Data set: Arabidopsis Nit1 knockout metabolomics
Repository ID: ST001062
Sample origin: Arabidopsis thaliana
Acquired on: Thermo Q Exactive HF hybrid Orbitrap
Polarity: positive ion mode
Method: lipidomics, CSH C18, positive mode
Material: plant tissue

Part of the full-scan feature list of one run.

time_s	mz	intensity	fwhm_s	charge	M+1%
24	283.1322	1.5e6	2	-	-
24	337.0893	1.4e6	1	-	-
24	535.1811	1.4e6	2	1	27
24	137.0631	1.3e6	1	-	-
24	338.0639	1.2e6	2	-	-
24	249.0373	1.2e6	1	-	-
24	282.1548	1.1e6	3	-	-
24	365.0667	1.1e6	1	-	-
24	355.1788	9.4e5	1	-	-
24	360.1653	8.2e5	3	-	-
24	268.1038	7.9e5	2	-	-
24	373.1281	7.8e5	2	-	-
24	663.1330	7.7e5	2	-	-
24	389.1574	7.4e5	4	-	-
24	649.1177	6.9e5	1	-	-
24	370.1217	6.8e5	3	-	-
24	377.0749	6.5e5	1	-	-
24	339.0845	6.1e5	4	-	-
24	443.0951	6.0e5	1	-	-
24	487.1925	5.9e5	2	-	-
24	387.1287	5.3e5	2	-	-
24	307.0791	5.1e5	1	-	-
24	236.1138	4.9e5	1	-	-
24	532.0744	4.3e5	1	-	-
24	538.2292	4.2e5	2	-	-
24	409.1107	4.0e6	1	1	20
24	192.1418	3.5e6	2	-	-
24	303.0843	2.8e6	2	-	-
24	441.1368	2.7e6	1	-	-
24	617.1261	2.3e6	2	-	-
24	146.0924	2.3e6	2	-	-
24	381.0948	2.2e6	2	-	-
24	808.3028	2.2e6	2	1	47
24	373.0795	1.8e6	3	1	27
24	136.0619	1.5e6	2	-	-
24	291.0841	1.5e6	3	-	-
24	372.9272	1.5e6	2	-	-
24	379.0428	1.4e6	3	-	-
24	362.0638	1.3e6	5	-	-
24	178.1261	1.3e6	2	-	-
24	341.8179	1.1e6	1	-	-
24	364.0828	9.9e5	2	-	-
24	189.1347	8.3e5	1	-	-
24	158.0924	7.8e5	1	-	-
24	150.0949	7.7e5	1	-	-
24	540.2443	6.0e5	3	-	-
24	526.0365	5.2e5	1	-	-
24	437.0781	4.5e5	3	-	-
24	223.8762	3.6e6	2	-	-
24	240.8663	2.5e6	1	-	-
24	393.1346	2.0e6	3	-	-
24	256.0018	1.3e6	1	-	-
24	254.1613	1.3e6	2	-	-
24	291.8636	1.3e6	2	-	-
24	141.9129	1.2e6	1	-	-
24	273.9734	1.1e6	1	-	-
24	261.1560	9.3e5	2	-	-
24	121.0650	8.2e5	3	-	-
24	296.0663	7.9e5	2	-	-
24	408.7889	6.9e5	1	-	-
24	150.0065	6.4e5	3	-	-
24	508.1218	6.3e5	2	-	-
24	560.2880	4.9e5	1	-	-
24	159.1241	4.5e5	2	-	-
24	138.0915	4.5e5	4	-	-
24	443.1680	4.3e5	1	-	-
25	173.1398	4.7e6	2	1	9
25	206.8860	4.1e6	2	-	-
25	307.8375	2.3e6	2	-	-
25	132.1263	2.0e6	2	-	-
25	145.1449	1.8e6	2	-	-
25	307.1767	1.8e6	2	1	18
25	122.9246	1.8e6	2	-	-
25	222.9884	1.5e6	2	-	-
25	188.1758	1.3e6	2	-	-
25	130.0977	1.3e6	2	-	-
25	538.1327	1.2e6	2	1	40
25	202.0299	1.2e6	2	-	-
25	236.9049	1.1e6	2	-	-
25	156.0422	1.0e6	2	-	-
25	150.0775	9.9e5	2	-	-
25	416.9987	9.4e5	2	-	-
25	230.0976	9.0e5	1	-	-
25	208.9726	8.0e5	2	-	-
25	241.1549	7.2e5	2	-	-
25	457.2338	5.1e5	2	-	-
25	160.1082	5.0e5	2	-	-
25	201.0887	4.8e5	3	-	-
25	151.0354	1.9e6	3	1	10
25	129.0369	1.6e6	1	-	-
25	132.1020	1.6e6	3	-	-
25	148.1140	1.5e6	2	-	-
25	233.1320	1.2e6	2	-	-
25	213.0750	8.6e5	2	-	-
25	133.0608	8.2e5	3	-	-
25	189.1598	8.0e5	2	-	-
25	192.0768	6.4e5	2	-	-
25	233.0789	5.4e5	2	-	-
26	166.0864	2.5e6	4	1	5
26	198.0351	2.4e6	2	-	-
26	170.0037	2.0e6	2	-	-
26	220.1181	1.6e6	3	-	-
26	147.0475	1.6e6	4	-	-
26	132.0478	1.2e6	2	-	-
26	203.0140	1.1e6	3	-	-
26	170.0663	1.0e6	3	-	-
26	299.0529	1.0e6	4	-	-
26	170.0812	9.3e5	2	-	-
26	165.0581	8.8e5	3	-	-
26	189.0525	7.9e5	2	-	-
26	164.0740	6.2e5	3	-	-
26	168.0455	5.8e5	2	-	-
26	191.1214	1.5e6	2	-	-
26	147.0631	7.6e5	3	-	-
26	277.0323	1.1e6	2	-	-
26	305.0998	9.5e5	4	-	-
26	229.0376	9.4e5	2	-	-
26	200.0739	9.3e5	3	-	-
26	275.0431	5.6e5	2	-	-
27	259.0481	3.0e6	2	1	11
27	344.0533	2.9e6	2	1	19
27	358.1133	2.6e6	4	-	-
27	392.0745	2.0e6	2	1	20
27	323.0529	2.0e6	2	-	-
27	427.1732	1.5e6	2	-	-
27	162.0550	7.9e5	5	-	-
27	397.1262	7.1e5	2	-	-
27	180.0689	5.6e5	2	-	-
27	149.0963	5.1e5	3	-	-
27	404.2280	4.3e6	2	1	21
27	575.1763	4.1e6	2	1	36
27	191.1431	3.9e6	2	1	13
27	369.1182	3.5e6	2	-	-
27	829.2323	3.4e6	2	1	44
27	174.0948	3.4e6	2	1	9
27	192.0655	2.7e6	2	1	11
27	221.0922	2.7e6	2	-	-
27	209.1537	2.7e6	2	1	16
27	371.2067	2.4e6	2	1	22
27	404.1917	2.2e6	2	1	30
27	133.1012	1.9e6	2	-	-
27	387.2016	1.9e6	2	1	19
27	349.1262	1.9e6	2	-	-
27	561.3054	1.8e6	2	1	35
27	239.0915	1.7e6	2	-	-
27	225.1486	1.6e6	2	1	9
27	335.1603	1.6e6	2	-	-
27	218.1211	1.5e6	3	-	-
27	193.1260	1.3e6	3	-	-
27	226.0662	1.2e6	1	-	-
27	432.2592	1.2e6	2	-	-
27	387.1417	1.2e6	2	-	-
27	610.2133	1.1e6	2	-	-
27	427.1367	1.1e6	1	-	-
27	319.1153	1.0e6	2	-	-
27	302.1236	9.7e5	2	-	-
27	439.1367	9.5e5	2	-	-
27	237.1122	9.4e5	1	-	-
27	189.1274	8.4e5	2	-	-
27	180.1019	8.1e5	2	-	-
27	173.0576	8.0e5	2	-	-
27	423.1418	7.9e5	2	-	-
27	437.1212	7.4e5	2	-	-
27	406.2438	7.3e5	2	-	-
27	365.1708	7.3e5	1	-	-
27	380.1920	7.2e5	1	-	-
27	305.1498	7.1e5	1	-	-
27	378.0951	6.9e5	2	-	-
27	371.1466	6.8e5	2	-	-
27	183.1017	6.5e5	2	-	-
27	363.1419	6.3e5	1	-	-
27	379.0960	6.2e5	1	-	-
27	557.2732	6.1e5	2	-	-
27	194.1173	5.9e5	3	-	-
27	328.1968	5.9e5	1	-	-
27	209.1173	5.8e5	2	-	-
27	135.1169	5.6e5	3	-	-
27	321.1448	5.2e5	2	-	-
27	399.1534	4.9e5	2	-	-
27	163.1118	4.9e5	2	-	-
27	152.1282	4.8e5	1	-	-
27	298.0971	4.7e5	2	-	-
27	210.0890	4.7e5	2	-	-
27	523.3479	4.6e5	1	-	-
27	233.1684	4.5e5	2	-	-
27	287.0893	4.3e5	1	-	-
27	302.1598	4.3e5	3	-	-
28	229.1548	4.6e6	2	1	10
28	464.2129	3.1e6	2	1	22
28	808.3031	2.7e6	2	1	30
28	133.0761	2.7e6	2	1	6
28	406.2075	2.0e6	2	1	16
28	409.1834	1.9e6	2	-	-
28	172.1333	1.6e6	2	-	-
28	538.1326	1.4e6	2	-	-
28	137.0962	1.3e6	2	-	-
28	535.1813	1.2e6	2	-	-
28	191.0816	1.2e6	2	-	-
28	369.1910	1.1e6	2	-	-
28	221.1210	1.0e6	2	-	-
28	416.2642	9.8e5	2	-	-
28	543.3147	9.7e5	2	-	-
28	191.1103	8.7e5	2	-	-
28	503.3217	8.7e5	1	-	-
28	323.1240	8.7e5	2	-	-
28	214.1004	8.6e5	13	-	-
28	257.1021	8.1e5	2	-	-
28	285.1101	7.8e5	2	-	-
28	195.0621	7.8e5	2	-	-
28	813.2587	7.7e5	2	-	-
28	203.1102	7.4e5	1	-	-
28	401.1217	6.9e5	2	-	-
28	439.2228	5.8e5	2	-	-
28	573.2686	5.5e5	1	-	-
28	182.0813	5.3e5	2	-	-
28	170.1176	5.2e5	2	-	-
28	305.2476	5.1e5	1	-	-
28	323.2583	5.1e5	2	-	-
28	306.0976	5.0e5	2	-	-
28	225.1120	4.8e5	2	-	-
28	189.0945	4.5e5	1	-	-
28	186.1491	4.5e5	2	-	-
28	145.0762	4.4e5	1	-	-
28	240.0820	2.7e6	2	1	17
28	353.1346	2.7e6	2	1	19
28	235.1806	1.5e6	2	-	-
28	259.1080	1.1e6	1	-	-
28	289.2310	1.1e6	2	-	-
28	138.1279	9.0e5	2	-	-
28	297.0639	7.6e5	2	-	-
28	166.0158	5.4e5	1	-	-
28	381.1658	3.3e6	2	1	25
28	355.0639	2.7e6	2	-	-
28	247.1841	2.0e6	2	-	-
28	258.1338	1.8e6	2	-	-
28	279.0632	1.3e6	2	-	-
28	144.0479	9.9e5	2	-	-
28	200.0177	9.2e5	2	-	-
28	182.0271	7.2e5	2	-	-
28	286.1652	5.9e5	2	-	-
28	198.1490	5.3e5	3	-	-
28	273.1234	5.2e5	2	-	-
29	149.1174	3.0e6	2	-	-
29	205.0973	1.8e6	2	-	-
29	235.1477	7.5e5	2	-	-
29	212.0920	7.0e5	2	-	-
29	200.1283	5.5e5	2	-	-
29	167.1068	5.3e5	4	-	-
29	150.0949	5.3e5	2	-	-
29	265.1406	4.2e5	2	-	-
29	237.1091	3.7e6	2	-	-
29	128.0530	2.8e6	2	-	-
29	236.1131	2.6e6	2	-	-
29	242.1752	2.4e6	2	-	-
29	217.1072	1.8e6	2	-	-
29	239.1280	1.8e6	2	1	8
29	193.0504	1.1e6	2	-	-
29	230.0072	1.0e6	1	-	-
29	230.1752	9.2e5	1	-	-
29	159.0653	9.1e5	2	-	-
29	251.1855	8.9e5	2	-	-
29	284.1859	8.3e5	2	-	-
29	212.1648	7.2e5	2	-	-
29	257.0421	7.0e5	2	-	-
29	277.0839	7.0e5	2	-	-
29	133.0682	7.0e5	1	-	-
29	447.1763	6.6e5	2	-	-
29	144.9823	6.1e5	14	-	-
29	256.1545	5.7e5	2	-	-
29	420.2231	5.4e5	2	-	-
29	235.0732	5.2e5	2	-	-
29	214.0331	4.9e5	2	-	-
29	239.1048	4.4e5	1	-	-
29	209.2014	3.1e6	2	-	-
29	200.1646	1.7e6	3	-	-
29	180.0656	6.2e5	2	-	-
29	152.0708	5.7e5	3	-	-
29	184.1334	4.6e5	3	-	-
30	216.1959	3.9e6	2	-	-
30	181.1224	7.2e5	3	1	8
30	289.2487	3.0e6	2	-	-
30	207.1592	1.8e6	2	-	-
30	251.1249	1.4e6	2	-	-
30	282.1468	1.2e6	3	-	-
30	266.1729	1.1e6	2	-	-
30	183.0783	8.6e5	2	-	-
30	168.1020	8.1e5	2	-	-
30	407.2080	4.8e5	2	-	-
30	280.2275	4.5e5	1	-	-
31	180.1596	7.0e5	2	-	-
31	154.1227	6.9e5	2	-	-
31	246.1702	4.7e5	2	-	-
31	227.1279	1.2e6	2	1	13
31	214.1798	7.5e5	3	1	16
32	230.2118	2.5e6	2	-	-
32	243.2069	1.4e6	2	-	-
32	265.1405	3.9e6	2	1	12
32	158.0965	2.1e6	2	-	-
32	156.0843	9.3e5	1	-	-
32	307.1875	8.6e5	2	-	-
32	258.0387	8.5e5	2	-	-
32	130.0653	7.0e5	2	-	-
33	225.1963	1.2e6	2	-	-
33	242.0646	7.4e5	2	-	-
33	256.1699	1.4e6	2	1	16
33	665.4058	4.8e5	3	1	55
33	291.0797	4.3e5	2	-	-
33	223.0539	6.1e5	2	-	-
34	273.2539	3.8e6	3	1	15
34	250.1780	2.9e6	3	1	14
34	266.1519	2.4e6	4	1	14
34	292.2638	1.3e6	2	1	23
34	211.1696	9.2e5	3	-	-
34	193.1588	8.9e5	3	1	13
34	175.1483	4.7e5	3	-	-
34	187.1265	1.7e6	2	-	-
35	272.0542	3.2e6	2	1	10
35	170.0999	2.3e6	2	-	-
35	278.1357	1.1e6	2	-	-
35	335.2188	1.0e6	2	-	-
35	321.2031	4.8e6	2	1	14
36	279.0937	2.9e6	2	-	-
36	237.0694	2.4e6	2	-	-
36	291.1956	1.4e6	2	1	19
36	404.2071	5.6e5	1	-	-
36	272.2223	5.6e5	2	-	-
36	387.1803	4.5e5	1	-	-
36	181.1224	1.3e6	2	-	-
37	192.1385	8.7e5	2	-	-
38	160.0758	1.1e6	3	1	11
38	248.1140	8.0e5	2	-	-
39	275.2009	2.5e6	2	-	-
39	327.0084	1.6e6	2	-	-
39	329.0055	1.6e6	2	1	10
39	340.2486	1.4e6	2	1	19
39	257.1903	1.1e6	1	1	21
39	368.2799	6.0e5	2	-	-
39	158.1540	5.7e5	2	-	-
39	225.1963	3.9e6	2	1	14
40	1049.3265	4.2e6	3	2	73
40	1049.0760	3.4e6	3	2	121
40	1048.8255	1.3e6	3	-	-
40	1052.8299	6.3e5	2	2	67
40	1052.5800	5.4e5	2	2	130
41	271.1695	1.2e6	2	1	18
41	453.1679	9.7e5	2	1	30
41	437.1938	9.1e5	2	1	25
41	271.1444	7.7e5	2	-	-
41	502.3167	5.9e5	1	-	-
41	459.2494	4.3e5	2	-	-
42	163.1330	1.2e6	16	-	-
42	172.1697	4.5e5	2	-	-
42	256.2274	5.9e5	4	1	18
44	363.2622	1.5e6	1	-	-
44	428.3851	1.3e6	1	-	-
44	244.2063	6.1e5	2	-	-
44	343.2271	6.4e5	3	1	20
44	214.2523	2.0e6	2	1	14
45	509.2728	2.2e6	2	-	-
45	504.3173	1.6e6	2	-	-
45	277.1801	6.4e5	1	-	-
45	227.2008	4.8e5	2	-	-
45	599.4103	4.3e6	2	-	-
45	332.2799	2.0e6	1	-	-
45	293.2113	1.1e6	1	-	-
45	191.1796	9.2e5	1	-	-
45	181.1224	7.9e5	2	-	-
45	1045.3272	7.4e5	2	-	-
45	360.3112	6.8e5	2	-	-
45	1045.0770	6.1e5	2	2	109
45	276.1991	5.5e5	2	-	-
45	358.2956	5.0e5	3	-	-
45	353.2689	5.0e5	2	-	-
45	288.2537	4.6e5	2	-	-
45	295.2271	4.3e5	2	-	-
46	350.2546	9.1e5	6	-	-
48	331.2172	4.6e5	6	1	30
53	279.1019	7.9e5	3	1	18
53	599.4105	6.2e5	5	1	47
55	518.3249	1.1e6	7	1	26
58	327.2323	4.6e5	4	1	26
58	316.2275	4.3e5	4	1	23
59	130.1594	2.8e6	3	-	-
60	294.2067	1.4e6	3	1	17
60	293.2114	8.8e5	4	1	17
61	308.2563	2.9e6	5	1	20
61	268.2638	2.4e6	4	1	18
61	452.3222	3.6e6	3	1	29
61	267.1859	2.2e6	7	1	12
62	316.1546	4.3e5	3	-	-
63	177.0912	7.9e5	3	1	18
63	422.3744	7.7e5	5	1	28
63	344.1858	4.3e5	3	1	19
63	267.1728	5.1e5	3	1	17
63	131.1293	1.1e6	7	-	-
63	367.2459	7.3e5	3	1	23
64	520.3405	4.2e6	3	1	29
64	383.2585	1.2e6	4	1	29
64	537.3040	6.7e5	3	1	36
65	478.2934	5.0e5	4	1	35
